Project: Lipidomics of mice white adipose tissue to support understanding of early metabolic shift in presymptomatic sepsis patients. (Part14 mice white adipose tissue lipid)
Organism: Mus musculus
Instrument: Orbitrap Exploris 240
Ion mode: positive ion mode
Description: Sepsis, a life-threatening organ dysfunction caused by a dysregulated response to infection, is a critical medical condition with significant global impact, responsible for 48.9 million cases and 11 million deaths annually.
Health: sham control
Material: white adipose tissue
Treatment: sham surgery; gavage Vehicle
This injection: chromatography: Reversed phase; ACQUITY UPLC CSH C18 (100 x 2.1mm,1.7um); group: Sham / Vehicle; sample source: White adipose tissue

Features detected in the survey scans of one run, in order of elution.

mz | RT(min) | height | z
644.525 | 13.08 | 2.4e6 | 1
623.501 | 13.08 | 1.7e6 | 1
908.238 | 13.08 | 8.7e5 | -
615.441 | 13.09 | 3.2e6 | 1
601.519 | 13.09 | 3.1e6 | 1
240.269 | 13.09 | 8.6e5 | -
639.497 | 13.10 | 5.8e6 | 1
631.470 | 13.10 | 3.9e6 | 1
710.572 | 13.10 | 3.0e6 | 1
774.661 | 13.10 | 3.0e6 | 1
655.470 | 13.10 | 2.3e6 | 1
337.237 | 13.10 | 1.7e6 | -
658.541 | 13.10 | 1.0e6 | 1
1208.004 | 13.10 | 9.2e5 | 1
575.503 | 13.11 | 2.2e6 | 1
723.556 | 13.11 | 1.8e6 | 1
203.179 | 13.11 | 1.7e6 | -
313.274 | 13.11 | 1.6e6 | 1
587.465 | 13.11 | 1.4e6 | 1
521.493 | 13.11 | 1.3e6 | 1
577.483 | 13.11 | 1.3e6 | 1
582.545 | 13.11 | 9.5e5 | -
593.514 | 13.11 | 9.2e5 | -
1191.971 | 13.11 | 8.8e5 | 1
669.507 | 13.12 | 6.3e6 | 1
718.598 | 13.12 | 6.0e6 | 1
676.588 | 13.12 | 4.8e6 | 1
685.480 | 13.12 | 2.8e6 | 1
662.608 | 13.12 | 1.4e6 | 1
570.509 | 13.12 | 1.4e6 | 1
565.483 | 13.12 | 8.0e5 | 1
449.435 | 13.12 | 7.8e5 | 1
692.581 | 13.13 | 5.2e6 | 1
706.598 | 13.13 | 4.6e6 | 1
667.177 | 13.13 | 4.5e6 | 1
746.630 | 13.13 | 4.0e6 | 1
757.226 | 13.13 | 3.5e6 | 1
427.284 | 13.13 | 1.2e6 | 1
738.627 | 13.13 | 9.3e5 | 1
733.618 | 13.13 | 9.2e5 | -
538.519 | 13.13 | 8.2e5 | -
699.553 | 13.13 | 7.2e5 | -
687.496 | 13.14 | 5.3e6 | 1
540.535 | 13.14 | 3.3e6 | 1
517.460 | 13.14 | 3.0e6 | -
695.522 | 13.14 | 3.0e6 | 1
554.551 | 13.14 | 2.7e6 | 1
724.589 | 13.14 | 1.4e6 | -
711.496 | 13.14 | 1.1e6 | 1
638.534 | 13.14 | 7.6e5 | -
641.455 | 13.15 | 4.6e6 | 1
725.567 | 13.15 | 1.9e6 | 1
637.481 | 13.15 | 8.3e5 | -
728.584 | 13.16 | 5.1e6 | 1
365.269 | 13.16 | 2.6e6 | -
776.675 | 13.16 | 2.3e6 | -
533.433 | 13.16 | 7.8e5 | -
840.648 | 13.17 | 4.6e6 | 1
203.086 | 13.17 | 4.3e6 | -
1099.320 | 13.17 | 3.2e6 | -
1075.459 | 13.17 | 3.1e6 | -
1039.267 | 13.17 | 3.0e6 | -
359.028 | 13.17 | 2.9e6 | -
762.660 | 13.17 | 2.6e6 | -
299.062 | 13.17 | 2.5e6 | -
770.564 | 13.17 | 1.6e6 | -
1086.322 | 13.17 | 1.3e6 | 1
811.600 | 13.17 | 1.2e6 | -
1057.288 | 13.17 | 1.1e6 | -
703.571 | 13.17 | 9.9e5 | -
268.581 | 13.17 | 9.7e5 | -
429.089 | 13.17 | 9.6e5 | -
752.559 | 13.17 | 9.4e5 | -
869.645 | 13.17 | 9.2e5 | -
227.450 | 13.17 | 8.1e5 | -
1073.157 | 13.19 | 6.2e6 | 1
648.556 | 13.19 | 5.6e6 | 1
1095.235 | 13.19 | 5.3e6 | 1
1073.187 | 13.19 | 5.0e6 | -
1093.236 | 13.19 | 3.9e6 | 1
1113.334 | 13.19 | 3.9e6 | -
1075.185 | 13.19 | 3.6e6 | -
355.070 | 13.19 | 3.5e6 | 1
768.552 | 13.19 | 3.1e6 | 1
1037.271 | 13.19 | 2.2e6 | -
268.978 | 13.19 | 2.2e6 | -
1073.114 | 13.19 | 2.1e6 | 3
1137.253 | 13.19 | 2.0e6 | -
285.010 | 13.19 | 1.7e6 | -
238.253 | 13.19 | 1.5e6 | -
733.538 | 13.19 | 1.3e6 | -
360.028 | 13.19 | 1.2e6 | -
268.331 | 13.19 | 1.2e6 | 2
1244.002 | 13.19 | 1.2e6 | -
796.211 | 13.19 | 1.1e6 | -
760.585 | 13.19 | 1.1e6 | -
268.081 | 13.19 | 1.1e6 | -
796.086 | 13.19 | 1.0e6 | -
225.043 | 13.19 | 9.1e5 | -
268.323 | 13.19 | 8.6e5 | -
